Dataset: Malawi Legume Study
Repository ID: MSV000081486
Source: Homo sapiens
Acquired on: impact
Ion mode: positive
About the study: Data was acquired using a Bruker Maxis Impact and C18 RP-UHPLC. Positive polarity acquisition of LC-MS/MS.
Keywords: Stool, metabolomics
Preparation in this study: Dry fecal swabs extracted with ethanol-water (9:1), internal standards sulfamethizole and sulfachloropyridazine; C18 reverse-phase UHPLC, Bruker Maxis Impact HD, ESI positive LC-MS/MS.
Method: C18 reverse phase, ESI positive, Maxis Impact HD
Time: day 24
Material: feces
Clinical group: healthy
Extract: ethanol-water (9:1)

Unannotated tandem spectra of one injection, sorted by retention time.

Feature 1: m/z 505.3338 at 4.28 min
{"MZ": [99.091,125.049,149.132,150.980,166.091,177.110,244.097,257.105,286.193,297.099,331.234,341.697,353.085,355.276,369.348,381.732,383.131,385.147,407.062,435.666,442.199,442.707,466.243,472.219,480.999,482.039,492.211,505.341],
 "I": [109,123,100,109,161,98,95,106,95,83,80,77,109,92,80,169,80,95,89,95,103,83,95,100,92,80,100,999]}

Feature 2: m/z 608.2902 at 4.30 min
{"MZ": [180.103,267.335,284.149,287.141,291.167,299.137,301.155,302.157,303.174,304.173,325.147,408.203,465.190,466.218,467.224,469.199,482.238,482.684,501.958,559.979,590.274,591.275,591.319,592.324,593.336,605.286,606.281,608.296],
 "I": [375,52,58,105,58,124,922,137,366,69,60,52,83,157,147,59,55,55,54,60,106,86,275,124,52,119,52,999]}

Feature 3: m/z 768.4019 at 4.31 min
{"MZ": [161.105,206.122,246.130,260.086,297.161,299.143,327.986,343.164,344.168,362.167,365.013,393.789,440.234,460.856,464.004,476.271,500.057,514.251,517.111,520.245,521.238,534.266,582.173,599.258,626.208,644.329,708.110,768.397],
 "I": [75,87,84,89,92,147,80,99,80,104,75,89,75,75,99,142,84,75,92,999,123,106,94,80,77,135,87,603]}

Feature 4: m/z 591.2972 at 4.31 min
{"MZ": [180.103,210.118,211.125,212.128,225.136,299.139,301.156,302.130,302.157,303.171,304.179,331.183,333.186,343.167,344.168,345.174,346.193,348.206,374.188,392.192,393.203,406.218,464.222,465.225,466.232,467.237,588.275,589.303],
 "I": [160,27,40,36,29,102,360,29,56,98,26,28,65,999,295,49,57,79,29,28,28,65,196,162,162,137,49,514]}

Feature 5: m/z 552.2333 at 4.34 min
{"MZ": [121.100,189.168,216.000,245.168,253.079,266.078,267.092,369.031,395.233,396.235,409.243,411.227,413.240,414.246,426.331,431.247,481.052,493.030,493.195,509.258,511.078,511.207,512.205,522.105,529.211,530.216,531.219,549.334],
 "I": [139,118,106,109,112,109,169,139,408,287,103,133,567,220,100,492,133,112,253,100,124,549,103,127,999,498,133,112]}

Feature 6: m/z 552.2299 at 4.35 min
{"MZ": [135.119,143.058,149.137,166.094,180.103,251.096,277.132,291.171,297.231,323.137,395.228,396.235,413.238,414.242,431.248,449.264,493.197,494.201,495.212,511.208,512.210,514.223,529.219,530.144,530.221,531.219,547.236,552.236],
 "I": [68,54,61,51,51,47,58,52,44,50,252,54,343,250,147,71,146,139,59,206,121,55,999,50,170,127,74,53]}

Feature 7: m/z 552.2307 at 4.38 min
{"MZ": [107.088,136.918,159.115,225.177,251.094,316.991,323.129,349.068,357.271,395.224,396.226,397.238,411.223,413.238,414.240,431.251,432.252,449.248,493.195,494.190,511.205,512.203,529.133,529.216,530.218,531.208,532.209,552.229],
 "I": [48,48,44,46,48,44,48,44,69,381,46,48,46,821,188,172,105,92,278,70,390,132,59,999,381,109,69,97]}

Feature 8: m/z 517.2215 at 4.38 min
{"MZ": [142.940,143.942,160.954,161.019,161.132,221.156,253.066,271.171,277.033,304.169,327.159,364.113,366.083,367.258,381.215,395.220,397.110,401.257,419.277,437.256,442.093,451.654,471.703,487.104,498.219,506.061,513.145,517.216],
 "I": [999,55,91,63,57,55,74,72,65,57,91,61,55,55,72,57,72,108,72,91,61,55,61,87,59,61,55,391]}

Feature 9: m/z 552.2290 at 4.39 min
{"MZ": [121.101,167.103,175.151,199.094,249.147,267.085,269.105,301.156,319.162,321.158,327.041,395.227,396.240,413.239,414.242,431.244,432.256,449.258,459.562,493.195,494.200,495.193,511.205,512.205,529.217,530.223,531.228,547.225],
 "I": [49,47,62,52,57,53,48,54,53,47,48,334,92,851,215,187,143,100,62,328,200,97,328,121,999,431,184,64]}

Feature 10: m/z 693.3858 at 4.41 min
{"MZ": [213.120,216.104,230.130,294.676,301.115,301.155,302.157,303.177,339.177,357.178,357.277,358.179,367.166,379.158,385.213,386.212,403.225,452.201,467.205,486.000,504.138,505.257,520.257,607.085,654.100,656.886,659.759,675.390],
 "I": [55,233,55,60,103,999,249,105,63,58,76,60,76,116,315,73,134,63,57,57,57,68,68,68,58,57,61,70]}

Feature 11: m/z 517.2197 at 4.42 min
{"MZ": [86.095,97.063,126.091,142.939,144.943,167.023,202.065,217.113,252.823,289.162,289.226,325.117,328.082,342.148,360.981,377.693,378.664,383.244,394.860,398.330,412.206,435.667,440.126,473.261,497.255,506.775,515.395,517.225],
 "I": [100,113,96,999,103,90,133,96,93,133,80,80,126,86,83,90,126,113,129,96,93,110,116,83,159,86,90,942]}

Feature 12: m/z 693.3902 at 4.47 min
{"MZ": [157.092,180.100,216.097,238.048,291.166,301.160,302.158,321.982,339.080,339.172,357.182,358.176,379.168,380.162,385.212,403.228,404.221,443.220,446.226,456.176,482.960,493.187,504.250,553.534,568.304,591.440,660.282,675.390],
 "I": [94,116,127,86,116,999,168,97,138,138,268,97,97,190,229,88,105,124,91,108,113,146,127,86,188,105,207,163]}
